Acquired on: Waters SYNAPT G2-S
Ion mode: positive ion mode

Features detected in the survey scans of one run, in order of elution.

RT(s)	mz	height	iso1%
315	124.957	3.7e2	-
319	137.988	3.2e3	15
319	180.102	1.8e3	-
319	303.170	1.7e3	-
319	233.079	1.3e3	-
319	126.972	1.1e3	-
319	431.182	9.1e2	-
319	223.074	8.8e2	-
319	460.104	8.8e2	-
319	245.894	8.1e2	-
319	130.967	7.5e2	-
319	223.907	6.2e2	-
319	156.043	4.8e2	-
319	214.917	4.0e2	-
322	125.096	3.3e3	-
322	235.169	2.1e3	-
322	399.162	1.7e3	-
322	141.959	1.1e3	-
322	445.139	9.7e2	-
322	398.254	7.4e2	-
327	385.147	3.3e3	-
327	236.939	8.7e2	-
327	208.944	7.6e2	-
327	397.187	5.7e2	-
327	477.170	4.8e2	-
327	195.086	3.6e2	-
331	203.107	2.4e3	-
331	114.972	7.5e2	-
331	177.092	3.6e2	-
331	305.143	3.6e2	-
335	255.157	2.9e3	-
335	137.097	2.7e3	-
335	447.157	2.1e3	-
335	441.209	1.2e3	-
335	363.143	1.1e3	-
339	239.059	1.1e3	-
339	354.191	5.2e2	-
339	337.164	4.4e2	-
339	261.131	3.2e2	-
344	345.188	1.8e3	-
344	207.111	5.1e2	-
347	303.087	1.8e3	-
347	227.128	1.8e3	-
347	487.120	1.4e3	-
347	100.958	1.0e3	-
351	269.136	3.2e3	-
351	221.116	1.4e3	-
351	223.132	1.4e3	-
355	409.183	3.0e3	-
355	149.060	1.8e3	-
355	485.198	1.5e3	-
359	239.127	3.3e3	-
359	205.086	3.2e3	-
359	467.188	2.8e3	-
359	383.131	1.2e3	-
359	517.131	1.0e3	-
359	199.112	9.5e2	-
364	499.214	3.4e3	-
364	572.303	3.1e3	-
364	259.131	2.8e3	-
364	123.081	2.7e3	-
364	309.131	2.5e3	-
364	203.107	2.4e3	-
364	159.081	1.8e3	-
364	211.132	1.7e3	-
364	479.153	1.4e3	-
367	203.143	3.4e3	-
367	478.171	2.8e3	-
367	471.160	2.8e3	-
367	225.147	2.2e3	-
372	147.080	2.3e3	-
372	324.182	2.3e3	-
372	133.065	2.0e3	-
372	317.145	1.9e3	-
372	235.095	1.6e3	-
372	379.173	1.5e3	-
376	105.070	3.5e3	-
376	161.097	3.2e3	-
376	135.081	3.1e3	-
376	177.164	3.1e3	-
376	267.173	2.8e3	-
376	383.204	2.8e3	-
376	472.158	2.6e3	-
376	497.199	1.8e3	-
376	439.157	1.8e3	-
376	323.147	1.7e3	-
376	371.205	1.5e3	-
376	187.112	1.4e3	-
380	107.086	3.4e3	-
380	317.211	3.1e3	-
380	129.069	3.0e3	-
380	297.182	2.3e3	-
380	449.178	2.2e3	-
380	107.050	2.2e3	-
380	410.149	1.3e3	-
384	319.151	3.1e3	-
384	335.146	3.1e3	-
384	143.086	3.1e3	-
384	211.148	2.9e3	-
384	185.133	2.2e3	-
384	169.101	1.8e3	-
384	373.183	1.6e3	-
384	215.143	1.3e3	-
384	555.276	1.1e3	-
384	293.210	1.0e3	-
388	283.152	2.6e3	-
388	509.235	2.1e3	-
388	401.214	2.1e3	-
393	355.137	3.3e3	-
393	335.185	3.2e3	-
393	237.185	2.9e3	-
393	173.133	2.9e3	-
393	243.139	2.8e3	-
393	395.204	2.6e3	-
393	273.185	2.5e3	-
393	377.193	2.5e3	-
393	130.050	2.4e3	-
393	441.173	2.4e3	-
393	163.112	2.3e3	-
393	527.245	2.3e3	-
393	497.235	2.2e3	-
393	353.230	2.1e3	-
393	233.154	2.1e3	-
393	275.200	1.9e3	-
393	275.125	1.9e3	-
393	325.199	1.9e3	-
393	389.193	1.8e3	-
393	189.127	1.8e3	-
393	207.138	1.8e3	-
393	307.152	1.7e3	-
393	525.229	1.7e3	-
393	419.108	1.7e3	-
393	551.245	1.6e3	-
393	373.197	1.6e3	-
393	241.195	1.5e3	-
393	345.169	1.4e3	-
393	231.175	1.2e3	-
397	137.060	2.6e3	-
397	295.227	2.3e3	-
397	121.065	2.1e3	-
397	229.159	1.8e3	-
397	455.165	1.6e3	-
397	333.206	1.6e3	-
397	227.143	1.4e3	-
397	181.102	1.2e3	-
401	465.172	3.5e3	-
401	393.189	3.0e3	-
401	349.162	2.8e3	-
401	367.209	2.8e3	-
401	109.102	2.7e3	-
401	547.360	2.6e3	-
401	407.204	2.5e3	-
401	553.261	2.0e3	-
401	353.247	1.7e3	-
401	301.216	1.4e3	-
401	559.323	1.3e3	-
401	499.250	1.3e3	-
401	165.128	1.2e3	-
401	331.189	1.2e3	-
405	461.177	3.1e3	-
405	225.185	2.7e3	-
405	539.281	2.0e3	-
405	193.159	1.3e3	-
405	363.214	1.2e3	-
409	635.339	2.9e3	-
409	351.178	2.6e3	-
409	318.173	2.5e3	-
409	379.246	2.2e3	-
409	209.153	1.6e3	-
409	277.179	1.5e3	-
409	361.199	1.4e3	-
409	261.185	1.3e3	-
409	317.211	1.1e3	-
409	271.170	1.0e3	-
413	193.122	3.5e3	-
413	483.219	3.5e3	-
413	291.158	3.3e3	-
413	191.143	3.0e3	-
413	309.167	3.0e3	-
413	386.290	2.8e3	-
413	305.174	2.8e3	-
413	283.171	2.7e3	-
413	561.341	2.7e3	-
413	579.350	1.8e3	-
413	521.271	1.7e3	-
413	287.163	1.7e3	-
413	337.199	1.6e3	-
413	259.169	1.5e3	-
413	341.194	1.4e3	-
413	545.341	1.2e3	-
413	563.354	1.2e3	-
417	347.184	2.8e3	-
417	339.268	2.8e3	-
417	249.185	2.7e3	-
417	335.222	1.5e3	-
417	421.220	1.4e3	-
417	515.246	1.1e3	-
417	403.209	8.8e2	-
417	433.220	7.9e2	-
422	455.225	3.4e3	-
